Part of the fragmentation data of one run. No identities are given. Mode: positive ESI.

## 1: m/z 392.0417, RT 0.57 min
**large (>30%)** 88.1137	149.0238	150.0283	271.9417	375.2411	376.2591
**medium (5-30%)** 79.0550	121.0274	152.0763	154.0994	167.0337	168.0380	272.1207	287.9018	308.1951	318.1734	331.9947	350.9943	357.2393	374.2501	375.2058	375.2588	375.2843
**small (<5%)** 71.0882	98.9777	168.0522

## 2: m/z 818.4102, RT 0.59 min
**large (>30%)** 415.2132	432.2384	818.4133
**medium (5-30%)** 119.0861	281.1401	387.1822	404.2092
**small (<5%)** 135.0813	267.1248

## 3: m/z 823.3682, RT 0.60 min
**large (>30%)** 437.1953	823.3669
**medium (5-30%)** 409.1639

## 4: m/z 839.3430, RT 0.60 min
**large (>30%)** 453.1690	463.3660	464.3701
**medium (5-30%)** 425.1378	839.3450
**small (<5%)** 88.1139

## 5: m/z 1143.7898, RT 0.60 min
**large (>30%)** 376.2607	393.2873	751.5129	768.5383	1143.7919

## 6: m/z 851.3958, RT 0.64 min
**large (>30%)** 437.1938	851.3973
**medium (5-30%)** 475.3653	476.3649

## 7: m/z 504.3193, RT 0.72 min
**large (>30%)** 504.3237
**medium (5-30%)** 88.1144	89.1180	100.1142	407.3396	424.3661
**small (<5%)** 88.0779	89.0588	90.1199	119.0839	119.0908	133.0872	149.0283	239.1484	281.1324	353.1442	389.2638	405.1505	413.2400	415.2109	416.2224	417.2112	444.1565	459.2385	487.2180	487.2427	487.3071

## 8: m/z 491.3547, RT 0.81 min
**large (>30%)** 392.2556	491.3580
**medium (5-30%)** 100.1125	308.1966	374.2458
**small (<5%)** 59.0656	116.1436	207.1118	224.1450	377.3134	409.1628	431.2589

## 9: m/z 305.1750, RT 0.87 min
**large (>30%)** 142.0765	143.0880	157.1013	185.1305	213.1261	241.1216	259.2135	269.1896	287.2008	287.2126
**medium (5-30%)** 107.0845	113.0566	128.0619	139.0056	141.0687	143.0803	157.0135	159.0839	184.9693	184.9904	195.1232	203.1464	241.1904	245.2041	246.1188	263.1798	273.1510	288.2142

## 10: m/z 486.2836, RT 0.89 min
**large (>30%)** 486.2824
**medium (5-30%)** 88.1154	100.1146	387.1807
**small (<5%)** 83.0837	102.1334	105.0712	105.0825	230.2561	381.9616	426.0981	426.1805	468.3750	469.1864	469.2316	469.3200

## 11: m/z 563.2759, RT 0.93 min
**large (>30%)** 563.2731
**medium (5-30%)** 59.0621	483.4149
**small (<5%)** 88.1141	102.1318	230.2432	235.2497	415.9869	501.1231

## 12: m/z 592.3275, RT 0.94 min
**large (>30%)** 592.3297
**medium (5-30%)** 88.1135	495.3880	512.4195
**small (<5%)** 89.0577	100.1114	133.0826	213.2209	407.3430	495.4154	495.4316	532.1580	590.4201

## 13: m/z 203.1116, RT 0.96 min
**large (>30%)** 82.9982	101.0090	143.0557	161.0981
**medium (5-30%)** 83.0074	83.9992	101.0407	118.0861	128.9582	143.0464
**small (<5%)** 102.1297	119.0852

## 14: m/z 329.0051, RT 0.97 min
**large (>30%)** 98.9854	174.9919	253.0008	329.0048
**medium (5-30%)** 80.9745	102.1240	119.0844	176.9890	183.0611	205.1528	250.9964	311.2055	312.1967
**small (<5%)** 88.1138	175.1108	184.1044	253.0172	269.1249

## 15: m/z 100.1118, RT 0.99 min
**large (>30%)** 55.0571	83.0872	100.1138
**small (<5%)** 53.0436	58.0703

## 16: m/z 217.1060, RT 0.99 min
**large (>30%)** 217.1058
**medium (5-30%)** 98.9753	173.0922	200.2000
**small (<5%)** 54.9929	111.0486	157.0087	158.0101	173.0783	199.0892	200.0931

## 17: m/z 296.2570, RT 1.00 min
**large (>30%)** 149.0237
**medium (5-30%)** 205.0859	279.1589	296.2571
**small (<5%)** 57.0728	121.0287	195.0635	223.0952	243.2151	261.2212	279.2320

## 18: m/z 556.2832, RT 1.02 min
**large (>30%)** 511.2242	556.2830
**medium (5-30%)** 371.2231	393.1457	433.1790
**small (<5%)** 89.0591	119.0858	133.0865	177.1123	215.0450	257.1408	380.1447	539.4154

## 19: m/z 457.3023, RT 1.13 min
**large (>30%)** 457.2958
**medium (5-30%)** 59.0641	88.1123	337.2007	396.9081	399.2637
**small (<5%)** 397.1626

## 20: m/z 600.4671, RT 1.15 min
**large (>30%)** 600.4637
**medium (5-30%)** 415.2562	479.1828	503.1839
**small (<5%)** 89.0603	133.0837	133.0950	177.1096	192.9543	199.1476	221.1392	274.2743	275.2663	283.1681	301.1345	321.2365	322.2489	343.1953	415.2880	520.4711	539.1392	540.2246	540.2461	564.2394	564.2537	583.4347	598.5905

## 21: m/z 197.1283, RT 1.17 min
**large (>30%)** 113.0351	155.0787	197.1262
**medium (5-30%)** 69.9626	84.0792	113.0765	113.9512	114.9528	115.0845	137.1133	137.9016	152.9304	155.0408	155.9719	155.9819	180.0921
**small (<5%)** 112.0545

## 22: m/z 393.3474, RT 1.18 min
**large (>30%)** 376.2586
**medium (5-30%)** 302.1851	320.2563	393.3458
**small (<5%)** 292.2006

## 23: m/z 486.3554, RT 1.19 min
**large (>30%)** 88.1125	486.3540
**small (<5%)** 100.1135	199.0778	387.1705	399.2503

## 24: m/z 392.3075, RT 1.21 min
**large (>30%)** 149.0233	150.0250	271.9424
**medium (5-30%)** 59.0646	88.1136	102.1323	280.1643	302.9040	307.1850
**small (<5%)** 71.0918	100.1123	113.1311	122.0354	167.0269	167.0462	279.1536	290.1865	291.1797	305.2050	305.2483	308.2007	309.1606	331.9956	332.1602	333.2827	374.2634	375.2443	375.3140

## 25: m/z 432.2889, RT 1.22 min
**large (>30%)** 88.1143	119.0859	387.1777	415.2122	432.2870
**medium (5-30%)** 102.1264	133.0850	135.0821	267.1191	281.1367	415.2794
**small (<5%)** 91.0547	100.1040	105.0678	105.0750	121.0656	177.1163	278.1569	397.2921

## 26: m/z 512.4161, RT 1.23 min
**large (>30%)** 327.2021	512.4118
**medium (5-30%)** 133.0851	283.1855	479.3543	495.2259	495.3707
**small (<5%)** 88.1137	89.0621	89.0703	89.1203	102.1286	177.1145	195.1214	327.2984	377.1428	377.1616	391.2457	417.1780	417.1929	479.3340	495.2624	495.3900	495.4178	510.7762

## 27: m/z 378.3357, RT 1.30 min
**large (>30%)** 88.1133
**medium (5-30%)** 100.1134	102.1288	256.9598	257.9639	279.0904	295.1707	297.0132	361.1763
**small (<5%)** 98.9767	117.0769	119.0840	149.0296	191.1424	215.9598	255.9880	277.1514	279.1112	283.1316	294.9695	295.1264	305.2394	333.1739	333.1925	343.3002	361.2130	361.2543	361.3107

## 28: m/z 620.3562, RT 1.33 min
**large (>30%)** 540.4470	620.3574
**medium (5-30%)** 88.1135	523.4169	533.3521
**small (<5%)** 89.0574	132.1384	177.1094	227.1275	403.2079	491.2878	523.4495	523.4783	529.2112	533.2467	537.2549	538.7347	558.3098	603.3973	603.4207

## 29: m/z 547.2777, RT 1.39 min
**large (>30%)** 530.3746	547.2795
**medium (5-30%)** 59.0633	184.0719	292.2358	403.2296	404.2301	529.3707	530.1923
**small (<5%)** 89.0621	121.0677	133.0860	166.0924	178.1182	185.0824	209.1205	210.1232	247.2036	248.2063	291.2281	291.2383	336.2558	380.9196	383.1416	399.1798	408.1954	443.1822	545.5551

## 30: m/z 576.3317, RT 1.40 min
**large (>30%)** 576.3315
**medium (5-30%)** 88.1131	479.3934	496.4193
**small (<5%)** 177.1104	283.1772	285.2794	435.2506	444.9965	489.2218	496.4579	533.2241	574.4909

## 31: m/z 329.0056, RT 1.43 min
**large (>30%)** 98.9852	174.9920	176.9832	253.0032	329.0068
**medium (5-30%)** 88.1131	102.1265	178.1123	181.0786	187.1035	187.1150	209.1342	213.1210	250.9977	268.2603	269.1841	284.1838	311.1925	312.1730	312.2815	312.3232
**small (<5%)** 59.0683	62.9725	99.0080	227.1387	269.1334	274.8720	294.2038

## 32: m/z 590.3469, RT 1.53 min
**large (>30%)** 590.3492
**medium (5-30%)** 88.1138	486.1447	493.4114	510.4311	530.1288	573.4039
**small (<5%)** 102.1291	121.0678	133.0909	209.1162	247.2083	291.2290	335.2548	427.3127	442.1632	447.2593	484.1878	493.3962	493.4402	505.2212	529.3693	530.1571	531.2226	555.4084	573.1785	573.3810	573.4269

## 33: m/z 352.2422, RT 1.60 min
**large (>30%)** 81.0226	88.1187	149.0210	165.1058	192.0964	192.1453	193.1091	194.1137	236.1704	253.1307	310.1819	310.2018	311.1895	317.1384	335.2650	335.2862	335.3076	350.2288
**medium (5-30%)** 59.0644	123.0646	150.0883	185.1638	207.1541	210.1066	252.1767	279.0962	306.2458	311.2368

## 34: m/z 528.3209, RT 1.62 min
**large (>30%)** 528.3199
**medium (5-30%)** 98.0958	339.2974	367.1910	431.2323	484.1830
**small (<5%)** 57.0701	88.1154	138.1266	387.2805	415.1974	431.2689	471.2589	471.2696	484.1532	511.3510	511.4116

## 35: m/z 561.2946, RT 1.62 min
**large (>30%)** 561.2939
**medium (5-30%)** 59.0630	544.3925
**small (<5%)** 88.1141	133.0792	283.2248	306.2507	367.1874	370.2065	501.1168	501.1828	501.2007	501.2725	517.0784	543.3770

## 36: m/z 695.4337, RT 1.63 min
**large (>30%)** 367.1916
**medium (5-30%)** 580.5400
**small (<5%)** 598.4858

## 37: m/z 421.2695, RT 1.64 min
**large (>30%)** 169.0243	257.0006	275.0055	376.2590	421.2712
**medium (5-30%)** 59.0631	89.1221	112.9989	198.9547	212.9820	274.2138	283.1505	300.9864	313.9906	314.0106	326.0240	326.0468	338.9662	338.9843	348.2795	356.0832	368.3316
**small (<5%)** 88.1096	149.0391

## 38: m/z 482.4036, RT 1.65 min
**large (>30%)** 341.2688	482.3997
**medium (5-30%)** 88.1136	89.0645	177.1068	283.1732	465.3797
**small (<5%)** 100.1157	133.0849	257.2443	282.2689	283.2538	465.3578

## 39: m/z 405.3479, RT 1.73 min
**large (>30%)** 405.3482
**medium (5-30%)** 332.2585	343.1998	345.2020
**small (<5%)** 58.0685	84.0868	88.1135	100.1136	101.1188	123.1169	149.0246	266.2123	304.2585	314.2521	318.2332	327.2208	344.1895	344.2051	345.0637	345.2308	347.1904	388.1332	388.1888

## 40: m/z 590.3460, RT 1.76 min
**large (>30%)** 590.3447
**medium (5-30%)** 88.1128	486.2341	510.4291	528.1193	530.1780	532.3335	573.1951	573.3975
**small (<5%)** 184.0712	185.0845	291.2269	327.2828	441.2459	441.3209	484.1342	487.2130	493.4046	493.4261	502.2834	510.4567	517.2667	528.1551	530.1572	530.2873	532.3548	547.2718	573.2928

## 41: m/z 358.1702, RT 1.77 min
**large (>30%)** 341.0927	358.1700
**medium (5-30%)** 88.1153	256.9641	265.0627	323.2825
**small (<5%)** 167.0813	192.0723	228.0909	229.0409	247.0555	313.1427	340.1402

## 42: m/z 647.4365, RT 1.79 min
**large (>30%)** 343.1949	647.4308
**small (<5%)** 612.4426	629.1296

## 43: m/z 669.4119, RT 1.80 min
**large (>30%)** 669.4147
**medium (5-30%)** 609.3256
**small (<5%)** 266.1669	343.1809	530.1866	546.2653	581.1318	607.1512	607.2451	607.2798	609.2030	609.2413	609.2675	609.2885	631.2147	667.2824

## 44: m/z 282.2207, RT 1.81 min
**large (>30%)** 282.2210
**medium (5-30%)** 88.1144	180.9763	224.1418	240.1704	265.1717
**small (<5%)** 87.0455	122.0955	148.1110	181.0786	183.1175	195.1091	198.1262	199.1347	222.1306	222.1599	223.1057	223.1406	236.1437	237.1770	238.1599	240.1333	240.1550	247.1052	264.2672	265.1381	265.1893	265.2015

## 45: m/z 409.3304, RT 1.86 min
**large (>30%)** 149.0234	150.0257	335.2628	392.2883	409.3311
**medium (5-30%)** 71.0895	88.1130	131.0874	151.0732	163.0800	165.0916	167.0341	177.0942	179.1029	187.1158	205.1243	221.1516	233.1609	251.0519	279.1623	280.1584	286.9808	321.2513	326.1752	349.1943	373.3063	391.3080	392.3181

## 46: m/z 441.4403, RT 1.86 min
**large (>30%)** 88.1129
**medium (5-30%)** 212.2374	230.2421	319.1930	320.2036	321.1991	336.3302	354.1863	367.1827	367.2062	380.9341	381.1807	381.2248	383.3017	423.1273	423.2827	423.3568	424.3433	424.3796	424.4247
**small (<5%)** 59.0603	59.0662	98.0952	320.9832	323.2326	400.2466

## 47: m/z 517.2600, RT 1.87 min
**large (>30%)** 517.2573
**medium (5-30%)** 105.0688	119.0848	133.0644
**small (<5%)** 91.0521	91.0620	104.1051	119.0473	249.1133	263.1277	301.3223	328.2862	350.9980	351.1845	383.1921	394.9515	397.1657	411.1845	414.2698	455.0020	456.9520	457.2932	457.3246	458.2806	458.2991	498.9135	499.2921	500.3746

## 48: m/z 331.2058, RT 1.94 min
**large (>30%)** 91.0550	98.9838	149.0235	252.9975	314.1462	316.1753
**medium (5-30%)** 88.1148	92.0561	119.0841	150.0243	176.9910	176.9978	206.0848	238.1375	254.9930	313.1545	314.1664	314.2507
**small (<5%)** 59.0623	59.0678	84.0885	92.0665	100.9896	205.0858	313.2457

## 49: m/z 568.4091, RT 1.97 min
**large (>30%)** 510.3544
**medium (5-30%)** 184.0728	492.3436	568.4062
**small (<5%)** 104.1068

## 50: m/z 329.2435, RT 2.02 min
**large (>30%)** 329.2468
**medium (5-30%)** 98.9848	174.9941	252.9970
**small (<5%)** 59.0625	88.1112	102.1256	121.1042	131.0943	159.1183	176.9899	181.0534	183.0616	229.1594	250.9989	253.0074	284.1753	294.2090	311.2526	312.3043

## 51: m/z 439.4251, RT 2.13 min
**large (>30%)** 335.1879	376.3150	379.2341	422.3604
**medium (5-30%)** 59.0643	88.1132	133.0820	221.1771	239.1502	240.1635	267.1213	297.1964	319.1958	327.2854	335.2152	336.2121	377.2175	377.2304	378.1907	378.2089	379.1924	395.2456	398.2251	401.2459	421.2072	439.4236
**small (<5%)** 183.1034	377.2044

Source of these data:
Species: Mus musculus
Genotype: db/db
Enos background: +/+
Health: diabetic
Material: retina
Dataset: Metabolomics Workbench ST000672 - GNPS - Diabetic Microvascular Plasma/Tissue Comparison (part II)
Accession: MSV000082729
